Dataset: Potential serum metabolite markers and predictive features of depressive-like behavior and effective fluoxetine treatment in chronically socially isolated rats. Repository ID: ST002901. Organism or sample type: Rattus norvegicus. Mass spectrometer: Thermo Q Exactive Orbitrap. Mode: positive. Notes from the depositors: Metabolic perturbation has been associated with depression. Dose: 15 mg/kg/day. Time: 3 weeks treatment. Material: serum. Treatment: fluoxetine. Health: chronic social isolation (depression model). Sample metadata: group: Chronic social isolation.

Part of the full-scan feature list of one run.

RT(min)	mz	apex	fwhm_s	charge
22.14	172.0576	2.0e4	66	-
22.14	134.0810	2.0e4	185	-
22.14	221.0917	1.9e4	106	-
22.14	182.1384	1.9e4	273	-
22.14	259.0896	1.9e4	33	-
22.14	372.3181	1.8e4	153	-
22.20	413.2651	4.3e4	202	-
22.20	188.1279	2.0e4	338	-
22.25	210.0571	1.7e4	155	-
22.31	83.0417	1.9e4	46	-
22.36	130.0861	3.2e5	33	-
22.36	131.5333	3.7e4	13	-
22.36	111.0201	2.6e4	20	-
22.36	143.9807	2.3e4	20	-
22.36	188.9782	2.2e4	23	-
22.36	215.9831	2.0e4	23	-
22.36	210.1333	1.9e4	239	-
22.42	139.9876	5.0e5	23	1
22.42	184.9852	3.6e5	26	1
22.42	199.0008	3.4e5	26	1
22.42	181.0141	3.2e5	20	1
22.42	61.0286	1.9e5	66	-
22.42	226.0116	1.7e5	20	1
22.42	320.2172	1.7e5	17	1
22.42	393.2967	8.7e4	275	1
22.42	182.0219	3.9e4	23	-
22.42	388.3412	3.6e4	361	-
22.42	83.0803	3.0e4	23	-
22.42	202.9937	2.8e4	17	-
22.42	140.9954	2.4e4	20	-
22.42	125.0425	1.9e4	354	-
22.42	96.0571	1.8e4	183	-
22.42	98.9607	1.7e4	13	-
22.47	64.0159	7.6e5	63	-
22.47	90.0548	4.6e5	33	-
22.47	102.0548	2.5e5	43	-
22.53	215.1250	3.1e4	484	-
22.58	88.1119	1.8e5	604	1
22.58	83.0683	8.3e4	43	-
22.58	83.0516	7.5e4	23	-
22.64	128.0618	2.0e4	210	-
22.75	60.0558	2.9e5	46	-
22.86	251.1594	3.8e4	36	-
22.92	114.0912	3.2e5	43	1
22.92	83.0698	3.9e4	40	-
22.97	118.0860	1.1e6	73	-
22.97	123.0551	7.6e5	20	-
22.97	90.0548	4.8e5	10	-
22.97	141.1132	2.8e5	33	-
22.97	189.0729	6.1e4	162	-
22.97	238.0888	5.0e4	126	-
22.97	234.9271	3.0e4	93	-
22.97	138.0660	2.6e4	202	-
22.97	250.9718	2.6e4	33	-
22.97	174.0815	2.4e4	398	-
22.97	164.1068	2.4e4	210	-
22.97	183.9817	2.2e4	37	-
22.97	209.0425	1.8e4	43	-
22.97	105.9532	1.8e4	63	-
23.03	144.9819	1.2e6	63	-
23.03	84.0806	9.3e5	360	-
23.03	130.1588	8.0e5	220	-
23.03	138.9951	7.0e5	30	1
23.03	90.0912	7.0e5	136	-
23.03	196.0164	3.4e5	27	1
23.03	195.1225	3.1e5	753	-
23.03	125.0150	3.0e5	143	-
23.03	180.9894	2.3e5	30	-
23.03	180.0215	2.2e5	30	-
23.03	110.0198	2.2e5	33	-
23.03	153.0107	1.9e5	27	-
23.03	169.9770	1.6e5	30	-
23.03	155.9736	1.6e5	30	-
23.03	195.0051	1.5e5	27	-
23.03	157.0056	1.2e5	27	-
23.03	201.9905	1.0e5	37	-
23.03	209.9456	9.8e4	33	-
23.03	128.9505	9.5e4	27	-
23.03	113.9632	9.1e4	30	-
23.03	238.0267	7.7e4	30	-
23.03	328.9145	6.6e4	23	-
23.03	213.9825	6.5e4	40	-
23.03	111.9842	6.4e4	27	-
23.03	199.1801	6.2e4	487	-
23.03	216.0063	4.2e4	30	-
23.03	222.0159	3.4e4	27	-
23.03	83.0393	3.1e4	33	-
23.03	179.0137	3.0e4	33	-
23.03	402.9009	2.5e4	23	-
23.03	110.5216	2.0e4	30	-
23.03	223.9611	1.9e4	56	-
23.03	148.0754	1.8e4	331	-
23.08	104.1068	1.5e6	43	-
23.08	88.0755	1.4e6	36	-
23.08	61.0398	7.5e5	170	-
23.08	132.1017	6.3e5	89	-
23.08	84.0572	4.0e5	40	-
23.08	130.0861	3.3e5	193	-
23.08	151.0963	2.7e5	518	-
23.08	60.0446	2.6e5	50	-
23.08	102.0548	2.6e5	46	1
23.08	141.9579	2.1e5	27	-
23.08	61.0286	1.9e5	110	-
23.08	137.9872	9.9e4	30	-
23.08	152.9946	9.5e4	30	-
23.08	97.0395	7.8e4	935	-
23.08	371.3146	6.1e4	508	-
23.08	183.9851	5.0e4	27	-
23.08	136.9998	5.0e4	23	-
23.08	342.9303	4.2e4	17	-
23.08	97.9682	3.9e4	30	-
23.08	155.9903	3.6e4	27	-
23.08	331.9141	3.5e4	27	-
23.08	213.1593	3.1e4	96	-
23.08	312.9423	2.6e4	27	-
23.08	165.1119	2.6e4	344	-
23.08	123.0913	2.4e4	60	-
23.08	199.9749	2.0e4	27	-
23.08	194.0372	1.7e4	20	-
23.14	224.0112	5.6e5	30	1
23.14	90.0548	4.5e5	50	-
23.14	172.9560	4.5e4	40	-
23.14	243.0170	2.2e4	40	-
23.14	151.0802	1.8e4	180	-
23.19	75.0916	2.2e5	23	-
23.19	215.9795	2.4e4	30	-
23.19	194.0211	2.3e4	20	-
23.19	74.0942	2.0e4	73	-
23.25	228.2318	5.4e4	382	-
23.25	74.0236	2.0e4	46	-
23.25	184.1442	1.9e4	130	-
23.25	368.4241	1.8e4	76	-
23.30	74.0600	4.1e5	133	-
23.36	89.0708	7.7e4	601	-
23.58	64.0159	7.1e5	20	-
23.74	209.1380	5.0e4	726	-
23.74	113.0595	2.5e4	378	-
23.74	206.0727	1.7e4	67	-
23.80	88.0755	1.3e6	53	-
23.80	123.0551	7.5e5	97	-
23.80	171.1489	4.7e5	783	-
23.80	141.1132	2.6e5	27	-
23.80	102.0548	2.5e5	47	-
23.80	124.0391	2.2e5	322	-
23.80	158.0962	9.3e4	634	-
23.80	138.0911	6.4e4	558	-
23.80	165.0465	2.2e4	90	-
23.80	238.0821	1.8e4	27	-
23.80	136.1118	1.8e4	70	-
23.80	256.2627	1.7e4	150	-
23.86	64.0159	7.9e5	17	-
23.86	135.0026	1.2e5	180	-
23.86	270.9769	2.6e4	106	-
23.86	195.0873	2.4e4	100	-
23.86	167.1063	2.0e4	315	-
23.86	153.1019	1.8e4	90	-
23.91	112.0391	1.9e4	322	-
24.02	104.1068	1.4e6	40	-
24.02	84.0572	4.1e5	27	-
24.02	141.1132	2.6e5	33	-
24.02	124.0887	2.0e5	127	-
24.02	250.1771	5.5e4	316	-
24.02	124.0585	5.3e4	471	-
24.02	276.1952	2.3e4	328	-
24.02	187.1261	1.8e4	137	-
24.02	180.0441	1.8e4	53	-
24.08	118.0861	1.1e6	116	-
24.08	64.0159	8.3e5	13	-
24.08	90.0548	4.2e5	30	-
24.08	60.0558	3.3e5	110	-
24.08	173.0782	3.2e5	494	-
24.08	114.0912	3.1e5	60	-
24.08	100.0722	3.9e4	30	-
24.08	195.9931	3.1e4	249	-
24.08	362.1798	1.9e4	60	-
24.08	149.0231	1.9e4	202	-
24.08	153.0907	1.7e4	73	-
24.13	286.2370	2.1e4	83	-
24.19	132.1017	5.6e5	70	-
24.19	84.0572	3.9e5	13	-
24.19	190.9790	1.9e5	37	-
24.19	192.9759	1.2e5	37	1
24.19	391.2834	5.9e4	491	-
24.19	204.9946	5.7e4	33	-
24.19	217.1042	3.3e4	397	-
24.19	208.9903	2.3e4	30	-
24.19	202.1070	2.0e4	96	-
24.19	257.3026	1.7e4	63	-
24.25	206.9915	4.0e4	37	-
24.36	83.0692	6.5e4	20	-
24.36	83.0395	3.8e4	40	-
24.36	134.0598	2.3e4	404	-
24.36	165.0957	2.0e4	209	-
24.41	89.1152	1.8e4	27	-
24.47	83.0520	6.3e4	60	-
24.47	83.0801	4.2e4	33	-
24.52	104.1068	1.5e6	23	-
24.52	64.0159	7.6e5	50	-
24.52	61.0286	1.9e5	27	-
24.52	166.1071	1.7e4	113	-
